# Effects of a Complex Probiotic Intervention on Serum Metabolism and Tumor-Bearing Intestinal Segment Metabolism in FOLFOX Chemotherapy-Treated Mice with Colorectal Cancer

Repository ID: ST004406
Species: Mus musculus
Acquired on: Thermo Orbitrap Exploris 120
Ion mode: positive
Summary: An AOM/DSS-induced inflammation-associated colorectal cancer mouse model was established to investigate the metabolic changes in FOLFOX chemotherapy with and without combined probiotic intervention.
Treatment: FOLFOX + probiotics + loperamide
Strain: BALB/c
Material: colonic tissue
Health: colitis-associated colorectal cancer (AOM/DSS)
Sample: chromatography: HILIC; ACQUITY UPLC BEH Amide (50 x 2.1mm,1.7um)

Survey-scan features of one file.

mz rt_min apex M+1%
185.115 4.91 1.0e6 18
353.194 4.91 6.6e5 41
286.692 4.91 5.4e5 30
500.774 4.91 4.6e5 55
369.224 4.91 3.9e5 -
738.426 4.91 2.7e5 87
272.171 4.92 5.8e5 -
604.300 4.92 4.3e5 50
422.234 4.92 3.2e5 -
514.292 4.93 8.9e5 42
434.741 4.93 4.5e5 37
175.134 4.93 3.8e5 -
916.387 4.93 3.7e5 -
491.762 4.94 5.1e5 58
547.278 4.94 5.0e5 62
276.168 4.94 3.1e5 27
1030.935 4.94 3.0e5 -
652.834 4.95 5.2e5 69
280.661 4.95 4.3e5 23
379.708 4.95 3.4e5 39
216.632 4.95 3.0e5 -
1030.810 4.95 2.7e5 -
427.733 4.95 2.6e5 33
410.232 4.95 2.5e5 -
385.716 4.96 7.8e5 37
230.635 4.96 6.8e5 -
341.218 4.96 5.6e5 17
427.254 4.96 3.2e5 47
916.720 4.96 2.7e5 -
916.164 4.96 2.2e5 177
161.128 4.97 2.8e6 7
260.148 4.97 6.9e5 21
916.276 4.97 3.6e5 132
1031.060 4.97 3.4e5 -
484.754 4.97 2.7e5 -
233.642 4.99 1.1e6 23
546.300 4.99 3.4e5 -
416.243 4.99 2.8e5 35
144.102 4.99 2.7e5 -
271.686 5.00 3.5e5 35
387.216 5.00 2.9e5 -
286.187 5.01 3.3e5 -
273.180 5.01 3.1e5 -
409.740 5.01 2.7e5 -
418.230 5.01 2.5e5 35
422.748 5.02 7.7e5 52
529.949 5.02 2.3e5 92
175.137 5.03 1.4e6 -
298.187 5.03 7.6e5 13
110.071 5.03 6.8e5 -
352.706 5.03 4.0e5 -
193.132 5.03 3.0e5 -
302.164 5.03 2.9e5 -
591.820 5.03 2.4e5 61
744.086 5.04 5.0e5 159
840.437 5.04 3.3e5 -
375.704 5.04 2.9e5 31
840.187 5.04 2.8e5 80
258.174 5.04 2.7e5 -
734.742 5.05 6.1e5 129
179.128 5.05 5.7e5 22
628.844 5.05 5.6e5 51
615.350 5.05 3.9e5 57
444.754 5.05 2.8e5 34
222.655 5.05 2.4e5 -
705.392 5.06 1.3e6 114
186.123 5.06 4.0e5 -
208.155 5.06 3.6e5 -
455.569 5.06 2.5e5 111
175.138 5.08 1.0e6 -
243.157 5.08 6.1e5 28
639.335 5.08 3.1e5 68
199.131 5.08 2.5e5 -
294.682 5.09 5.5e5 22
152.070 5.10 5.4e5 -
185.128 5.11 4.1e5 -
287.177 5.11 4.1e5 -
330.201 5.11 3.1e5 28
273.173 5.11 2.8e5 32
235.092 5.12 5.6e5 -
148.060 5.12 5.1e5 -
151.061 5.12 3.8e5 -
426.558 5.12 3.5e5 64
476.761 5.12 2.8e5 56
222.001 5.12 2.2e5 -
139.050 5.12 2.2e5 -
251.166 5.13 1.3e6 21
308.188 5.13 9.0e5 26
422.231 5.13 2.2e5 35
114.066 5.14 2.7e6 -
279.677 5.14 9.9e5 28
104.070 5.14 6.2e5 -
228.196 5.14 4.9e5 -
74.060 5.14 4.8e5 -
323.193 5.14 3.1e5 27
106.086 5.14 2.8e5 -
278.880 5.14 2.8e5 -
365.209 5.14 2.6e5 -
126.055 5.14 2.4e5 -
151.625 5.15 7.2e5 21
271.674 5.15 3.5e5 -
226.180 5.15 3.3e5 -
262.907 5.15 3.1e5 -
288.253 5.15 2.4e5 -
276.196 5.17 4.3e5 21
300.891 5.17 2.5e5 -
179.118 5.19 4.2e5 12
122.081 5.20 1.1e6 5
616.177 5.20 6.8e5 41
142.948 5.20 6.6e5 -
158.922 5.20 4.2e5 -
120.081 5.21 4.2e5 -
219.174 5.21 2.2e5 22
164.930 5.22 3.3e5 -
220.925 5.24 3.8e5 -
165.138 5.25 2.6e5 -
72.081 5.26 8.1e5 -
137.107 5.26 2.7e5 -
236.899 5.26 2.4e5 -
180.904 5.27 3.0e5 -
177.138 5.27 2.4e5 -
89.107 5.31 5.2e5 5
146.980 5.32 6.3e5 6
146.165 5.32 4.0e5 8
114.066 5.35 2.2e6 -
130.159 5.44 9.6e5 9
74.096 5.63 2.0e6 -
74.096 5.73 2.6e6 -
139.915 5.84 6.9e5 -
